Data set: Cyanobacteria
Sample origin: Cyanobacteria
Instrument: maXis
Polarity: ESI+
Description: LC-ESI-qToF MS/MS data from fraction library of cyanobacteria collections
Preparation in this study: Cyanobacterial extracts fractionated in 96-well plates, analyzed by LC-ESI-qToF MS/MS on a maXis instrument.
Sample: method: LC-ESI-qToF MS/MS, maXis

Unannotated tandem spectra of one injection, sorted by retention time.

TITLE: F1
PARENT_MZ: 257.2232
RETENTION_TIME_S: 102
n            m/z          Int.
======================================
1            178.946      100
2            196.954      23
3            165.162      16
4            134.956      14
5            132.942      12
6            207.171      11
7            180.944      11
8            159.139      10
9            222.108      10
10           237.074      10

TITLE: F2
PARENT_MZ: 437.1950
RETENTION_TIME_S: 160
n            m/z          Int.
======================================
1            380.349      100
2            435.284      100
3            201.066      90
4            377.896      82
5            173.083      79
6            277.958      79
7            219.103      74
8            352.927      74
9            241.046      69
10           257.048      69

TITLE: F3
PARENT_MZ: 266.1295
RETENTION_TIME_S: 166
n            m/z          Int.
======================================
1            218.118      100
2            86.969       91
3            220.115      87
4            140.069      78
5            194.099      78
6            189.134      76
7            182.076      74
8            264.137      73
9            196.117      69
10           157.072      64

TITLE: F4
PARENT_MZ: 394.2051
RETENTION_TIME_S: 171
n            m/z          Int.
======================================
1            376.230      100
2            358.218      35
3            377.229      16
4            318.118      13
5            341.134      12
6            201.162      10
7            194.097      8
8            377.111      8
9            167.071      8
10           349.077      8

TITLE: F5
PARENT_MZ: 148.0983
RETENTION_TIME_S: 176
n            m/z          Int.
======================================
1            116.006      100
2            135.104      92
3            138.021      37
4            132.081      34
5            121.086      34
6            134.110      34
7            107.008      33
8            130.962      31
9            133.083      31
10           111.101      29

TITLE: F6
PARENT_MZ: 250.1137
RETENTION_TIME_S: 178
n            m/z          Int.
======================================
1            175.078      100
2            107.073      96
3            233.161      79
4            217.102      75
5            248.153      74
6            132.075      64
7            163.129      64
8            208.190      64
9            187.145      62
10           193.125      60

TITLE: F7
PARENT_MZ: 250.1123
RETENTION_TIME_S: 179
n            m/z          Int.
======================================
1            120.080      100
2            121.086      76
3            248.142      55
4            248.200      54
5            182.065      52
6            233.160      52
7            133.972      48
8            174.134      46
9            207.146      46
10           160.118      45

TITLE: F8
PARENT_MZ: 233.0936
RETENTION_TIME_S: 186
n            m/z          Int.
======================================
1            107.075      100
2            106.067      89
3            153.049      53
4            200.149      47
5            132.079      46
6            170.096      46
7            176.104      45
8            230.051      43
9            205.160      42
10           215.171      41

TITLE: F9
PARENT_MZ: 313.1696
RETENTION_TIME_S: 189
n            m/z          Int.
======================================
1            311.179      100
2            237.147      90
3            237.105      80
4            300.203      80
5            249.039      78
6            276.173      73
7            293.203      69
8            251.119      67
9            252.061      65
10           221.039      64

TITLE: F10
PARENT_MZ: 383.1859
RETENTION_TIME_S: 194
n            m/z          Int.
======================================
1            203.103      100
2            221.115      12
3            204.106      12
4            325.111      5
5            222.112      5
6            203.035      4
7            107.061      4
8            205.127      4
9            334.116      4
10           253.102      4

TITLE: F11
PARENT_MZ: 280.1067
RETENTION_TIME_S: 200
n            m/z          Int.
======================================
1            252.137      100
2            210.088      66
3            203.105      64
4            240.072      49
5            223.102      48
6            150.056      46
7            204.108      42
8            277.140      40
9            234.130      40
10           237.117      39

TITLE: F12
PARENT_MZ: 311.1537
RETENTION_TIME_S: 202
n            m/z          Int.
======================================
1            197.076      100
2            309.205      48
3            309.165      43
4            220.129      25
5            229.073      23
6            130.087      22
7            171.112      21
8            309.132      19
9            269.261      17
10           135.135      16

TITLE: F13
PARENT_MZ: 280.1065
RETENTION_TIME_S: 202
n            m/z          Int.
======================================
1            210.092      100
2            203.103      57
3            120.083      55
4            156.086      48
5            168.081      45
6            173.096      44
7            93.006       43
8            167.076      43
9            176.006      43
10           237.118      43

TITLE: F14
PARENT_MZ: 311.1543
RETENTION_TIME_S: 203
n            m/z          Int.
======================================
1            197.078      100
2            130.084      51
3            309.202      18
4            143.083      16
5            121.099      14
6            309.167      12
7            235.133      11
8            151.118      11
9            176.105      10
10           267.123      10

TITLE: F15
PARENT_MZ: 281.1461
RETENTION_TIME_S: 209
n            m/z          Int.
======================================
1            279.156      100
2            279.190      64
3            236.171      52
4            207.178      47
5            245.113      47
6            149.095      42
7            153.106      42
8            189.028      40
9            263.155      38
10           145.099      36

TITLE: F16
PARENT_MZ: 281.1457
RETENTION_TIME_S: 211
n            m/z          Int.
======================================
1            279.193      100
2            203.104      47
3            251.077      46
4            247.241      46
5            244.031      43
6            245.075      43
7            167.154      42
8            180.814      39
9            237.094      39
10           208.133      38

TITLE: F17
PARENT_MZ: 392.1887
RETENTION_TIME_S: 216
n            m/z          Int.
======================================
1            161.094      100
2            342.183      76
3            166.072      73
4            138.035      60
5            180.086      51
6            137.038      49
7            159.080      49
8            343.188      48
9            201.129      46
10           374.213      45

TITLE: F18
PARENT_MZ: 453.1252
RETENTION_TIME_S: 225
n            m/z          Int.
======================================
1            201.168      100
2            356.289      100
3            284.992      97
4            193.792      93
5            258.234      89
6            297.971      87
7            303.197      82
8            228.100      80
9            451.143      80
10           142.095      77

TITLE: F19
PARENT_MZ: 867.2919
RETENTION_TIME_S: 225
n            m/z          Int.
======================================
1            453.165      100
2            454.169      31
3            455.169      16
4            437.194      9
5            456.165      5
6            456.857      3
7            200.956      2
8            452.069      2
9            836.369      2
10           634.890      2

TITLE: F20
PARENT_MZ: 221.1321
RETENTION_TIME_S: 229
n            m/z          Int.
======================================
1            197.112      100
2            162.976      98
3            133.102      89
4            134.980      60
5            163.086      57
6            179.100      54
7            134.037      53
8            149.135      52
9            182.098      52
10           196.950      51

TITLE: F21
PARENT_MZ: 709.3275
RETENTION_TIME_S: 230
n            m/z          Int.
======================================
1            437.191      100
2            438.194      18
3            573.879      12
4            331.948      9
5            344.953      9
6            437.325      9
7            341.205      9
8            438.262      8
9            485.128      8
10           201.128      8

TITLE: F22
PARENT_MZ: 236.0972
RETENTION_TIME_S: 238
n            m/z          Int.
======================================
1            148.109      100
2            106.066      87
3            107.070      63
4            141.039      55
5            213.061      52
6            139.059      51
7            160.989      46
8            218.165      46
9            160.104      45
10           191.140      45

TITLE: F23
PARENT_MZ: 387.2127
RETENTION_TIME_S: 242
n            m/z          Int.
======================================
1            327.234      100
2            385.230      93
3            308.123      79
4            333.077      78
5            149.026      75
6            226.136      71
7            173.000      69
8            133.101      68
9            385.291      68
10           338.872      67

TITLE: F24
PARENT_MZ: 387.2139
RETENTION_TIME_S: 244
n            m/z          Int.
======================================
1            327.228      100
2            387.213      81
3            385.235      62
4            256.934      47
5            311.261      46
6            324.057      43
7            344.938      43
8            212.168      41
9            297.089      41
10           309.171      41

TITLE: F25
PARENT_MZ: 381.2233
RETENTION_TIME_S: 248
n            m/z          Int.
======================================
1            379.240      100
2            313.191      73
3            159.086      60
4            323.738      51
5            303.169      50
6            338.074      49
7            142.088      45
8            351.118      44
9            222.005      43
10           302.131      42

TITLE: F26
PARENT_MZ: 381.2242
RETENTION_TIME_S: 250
n            m/z          Int.
======================================
1            295.190      100
2            379.242      81
3            337.913      71
4            305.244      59
5            217.079      57
6            150.068      55
7            243.944      52
8            319.179      52
9            196.093      50
10           261.946      50

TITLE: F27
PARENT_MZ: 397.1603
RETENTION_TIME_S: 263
n            m/z          Int.
======================================
1            395.243      100
2            337.180      57
3            362.222      57
4            365.223      56
5            327.934      54
6            153.059      52
7            213.128      50
8            340.137      50
9            125.998      49
10           227.050      49

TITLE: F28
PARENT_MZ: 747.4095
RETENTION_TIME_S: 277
n            m/z          Int.
======================================
1            385.234      100
2            386.240      26
3            325.209      13
4            387.255      11
5            326.218      5
6            157.103      5
7            672.356      4
8            497.238      4
9            388.247      4
10           388.139      4

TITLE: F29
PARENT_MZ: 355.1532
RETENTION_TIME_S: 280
n            m/z          Int.
======================================
1            337.181      100
2            176.081      94
3            255.139      94
4            353.228      92
5            295.163      90
6            263.164      89
7            189.140      80
8            336.255      80
9            322.977      76
10           279.195      72

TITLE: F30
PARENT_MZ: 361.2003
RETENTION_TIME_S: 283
n            m/z          Int.
======================================
1            285.150      100
2            359.218      42
3            328.215      33
4            361.198      32
5            101.006      32
6            260.207      31
7            117.068      30
8            147.117      28
9            166.086      28
10           286.152      28

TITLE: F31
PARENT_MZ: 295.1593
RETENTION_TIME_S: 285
n            m/z          Int.
======================================
1            293.177      100
2            160.131      95
3            293.244      88
4            197.078      58
5            239.234      29
6            161.135      28
7            219.997      28
8            93.068       27
9            141.129      27
10           165.922      27

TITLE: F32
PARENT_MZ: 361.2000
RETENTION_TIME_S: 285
n            m/z          Int.
======================================
1            285.143      100
2            359.219      86
3            285.177      53
4            286.146      42
5            231.140      36
6            269.219      36
7            182.119      35
8            187.066      31
9            306.149      31
10           341.140      31

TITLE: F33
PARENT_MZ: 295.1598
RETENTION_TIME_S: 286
n            m/z          Int.
======================================
1            160.131      100
2            293.240      93
3            293.211      52
4            197.076      48
5            257.249      29
6            221.114      24
7            254.977      24
8            161.134      22
9            218.983      22
10           256.230      22

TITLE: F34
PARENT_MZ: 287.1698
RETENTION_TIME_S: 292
n            m/z          Int.
======================================
1            107.084      100
2            155.106      94
3            285.284      80
4            223.167      72
5            285.190      70
6            161.060      67
7            265.076      67
8            205.160      63
9            168.960      57
10           270.111      56

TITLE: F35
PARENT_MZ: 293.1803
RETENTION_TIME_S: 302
n            m/z          Int.
======================================
1            160.132      100
2            291.192      24
3            226.952      21
4            273.215      20
5            105.002      18
6            149.131      18
7            275.213      15
8            291.291      14
9            180.092      13
10           232.927      13

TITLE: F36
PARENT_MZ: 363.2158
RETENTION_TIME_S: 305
n            m/z          Int.
======================================
1            361.235      100
2            287.200      25
3            158.962      23
4            346.252      23
5            100.033      22
6            214.831      21
7            325.118      21
8            129.063      21
9            189.165      21
10           201.165      21

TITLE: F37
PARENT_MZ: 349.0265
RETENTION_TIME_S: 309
n            m/z          Int.
======================================
1            333.143      100
2            347.147      96
3            271.172      87
4            307.272      85
5            153.020      75
6            291.091      75
7            121.067      73
8            310.156      73
9            347.195      73
10           171.116      72

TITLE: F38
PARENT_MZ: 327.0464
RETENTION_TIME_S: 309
n            m/z          Int.
======================================
1            251.045      100
2            215.022      83
3            153.072      64
4            233.037      50
5            281.918      45
6            137.053      42
7            168.058      42
8            154.074      39
9            234.040      39
10           325.272      37

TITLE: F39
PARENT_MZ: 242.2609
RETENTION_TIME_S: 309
n            m/z          Int.
======================================
1            159.966      100
2            230.937      65
3            210.024      62
4            122.941      61
5            223.169      60
6            237.189      60
7            171.022      59
8            201.180      59
9            192.026      57
10           205.156      54

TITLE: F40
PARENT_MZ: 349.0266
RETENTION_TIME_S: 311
n            m/z          Int.
======================================
1            347.158      100
2            195.132      94
3            347.251      89
4            177.126      88
5            133.062      76
6            213.759      76
7            234.119      64
8            171.074      63
9            210.996      62
10           307.697      62

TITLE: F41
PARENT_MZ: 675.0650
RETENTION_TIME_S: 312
n            m/z          Int.
======================================
1            349.059      100
2            350.060      29
3            158.966      12
4            327.236      10
5            513.288      9
6            149.085      8
7            243.941      8
8            377.106      8
9            354.040      7
10           319.041      7

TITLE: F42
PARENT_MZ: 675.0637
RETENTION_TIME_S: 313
n            m/z          Int.
======================================
1            349.060      100
2            350.064      22
3            377.118      18
4            365.041      16
5            375.107      12
6            351.186      12
7            327.221      11
8            347.251      10
9            95.083       9
10           267.114      9

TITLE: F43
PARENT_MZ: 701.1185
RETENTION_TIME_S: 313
n            m/z          Int.
======================================
1            377.111      100
2            375.114      99
3            349.060      81
4            295.187      46
5            376.116      33
6            195.137      23
7            197.075      20
8            378.111      15
9            143.071      13
10           177.125      12

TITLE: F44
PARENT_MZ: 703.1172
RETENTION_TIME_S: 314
n            m/z          Int.
======================================
1            375.114      100
2            377.110      60
3            349.059      43
4            295.189      35
5            197.077      22
6            376.116      20
7            296.185      18
8            378.109      13
9            273.203      12
10           195.137      10

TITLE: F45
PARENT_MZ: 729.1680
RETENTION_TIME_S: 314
n            m/z          Int.
======================================
1            377.112      100
2            375.115      73
3            295.187      59
4            376.117      30
5            378.114      25
6            296.194      17
7            195.138      17
8            177.126      10
9            273.208      9
10           281.170      7

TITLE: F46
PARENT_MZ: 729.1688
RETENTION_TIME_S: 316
n            m/z          Int.
======================================
1            377.112      100
2            375.114      69
3            295.187      69
4            195.138      31
5            273.202      26
6            376.116      19
7            177.129      16
8            151.109      10
9            281.173      10
10           241.179      9

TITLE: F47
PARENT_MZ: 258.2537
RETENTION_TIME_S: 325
n            m/z          Int.
======================================
1            189.163      100
2            256.262      98
3            106.071      81
4            151.014      76
5            136.979      74
6            124.118      71
7            147.117      71
8            165.123      69
9            121.102      68
10           143.050      67

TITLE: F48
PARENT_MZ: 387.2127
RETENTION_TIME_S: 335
n            m/z          Int.
======================================
1            385.238      100
2            149.098      59
3            133.068      53
4            170.056      52
5            327.873      51
6            364.657      51
7            185.093      48
8            342.261      47
9            384.046      47
10           189.086      46

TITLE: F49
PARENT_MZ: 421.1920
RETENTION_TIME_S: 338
n            m/z          Int.
======================================
1            321.141      100
2            378.983      55
3            175.119      47
4            295.192      45
5            299.168      44
6            390.236      44
7            419.335      44
8            385.272      40
9            207.004      39
10           271.133      38

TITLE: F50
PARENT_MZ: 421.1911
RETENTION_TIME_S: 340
n            m/z          Int.
======================================
1            295.183      100
2            417.302      48
3            321.147      47
4            367.223      45
5            188.102      37
6            280.917      36
7            133.060      35
8            389.140      35
9            343.213      34
10           244.118      32

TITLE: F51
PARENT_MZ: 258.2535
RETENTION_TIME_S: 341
n            m/z          Int.
======================================
1            256.300      100
2            155.062      18
3            248.929      16
4            218.942      16
5            197.100      15
6            182.079      15
7            226.133      15
8            163.145      14
9            189.162      14
10           175.058      13

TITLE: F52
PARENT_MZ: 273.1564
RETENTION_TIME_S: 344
n            m/z          Int.
======================================
1            191.142      100
2            140.107      28
3            181.121      27
4            158.957      23
5            210.107      20
6            133.101      18
7            121.103      17
8            97.107       17
9            197.127      17
10           240.084      17

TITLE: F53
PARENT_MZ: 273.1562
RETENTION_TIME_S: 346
n            m/z          Int.
======================================
1            191.140      100
2            160.132      34
3            217.151      33
4            183.117      31
5            111.078      27
6            271.075      26
7            254.215      22
8            135.077      20
9            158.110      19
10           152.135      19

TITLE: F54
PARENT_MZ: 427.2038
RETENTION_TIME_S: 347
n            m/z          Int.
======================================
1            367.223      100
2            368.227      29
3            171.113      6
4            369.230      5
5            187.025      3
6            307.202      3
7            203.117      3
8            155.076      2
9            367.310      2
10           260.137      2

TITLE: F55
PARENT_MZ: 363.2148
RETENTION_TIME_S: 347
n            m/z          Int.
======================================
1            210.141      100
2            105.072      93
3            360.343      93
4            257.196      92
5            321.184      88
6            353.049      82
7            143.081      80
8            285.144      80
9            228.100      78
10           319.927      78

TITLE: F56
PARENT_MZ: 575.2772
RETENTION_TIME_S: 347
n            m/z          Int.
======================================
1            299.161      100
2            300.165      23
3            317.172      21
4            301.172      5
5            277.180      4
6            172.060      4
7            199.125      4
8            507.288      4
9            238.082      3
10           306.759      3

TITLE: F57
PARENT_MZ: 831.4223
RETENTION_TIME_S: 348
n            m/z          Int.
======================================
1            427.245      100
2            367.223      97
3            368.225      31
4            428.246      27
5            307.204      5
6            429.254      4
7            369.226      4
8            427.309      3
9            426.908      2
10           308.210      2

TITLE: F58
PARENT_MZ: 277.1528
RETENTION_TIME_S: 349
n            m/z          Int.
======================================
1            235.168      100
2            221.119      96
3            159.115      91
4            179.106      56
5            201.126      46
6            177.088      41
7            137.060      39
8            259.170      33
9            236.173      33
10           95.100       30

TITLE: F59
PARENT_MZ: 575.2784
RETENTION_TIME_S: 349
n            m/z          Int.
======================================
1            299.160      100
2            317.171      18
3            226.953      15
4            173.080      14
5            300.166      13
6            530.001      8
7            573.358      8
8            372.161      7
9            132.989      7
10           317.224      7

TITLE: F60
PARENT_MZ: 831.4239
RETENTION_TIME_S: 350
n            m/z          Int.
======================================
1            427.246      100
2            367.224      50
3            428.248      32
4            368.227      13
5            429.251      5
6            307.205      2
7            369.228      1
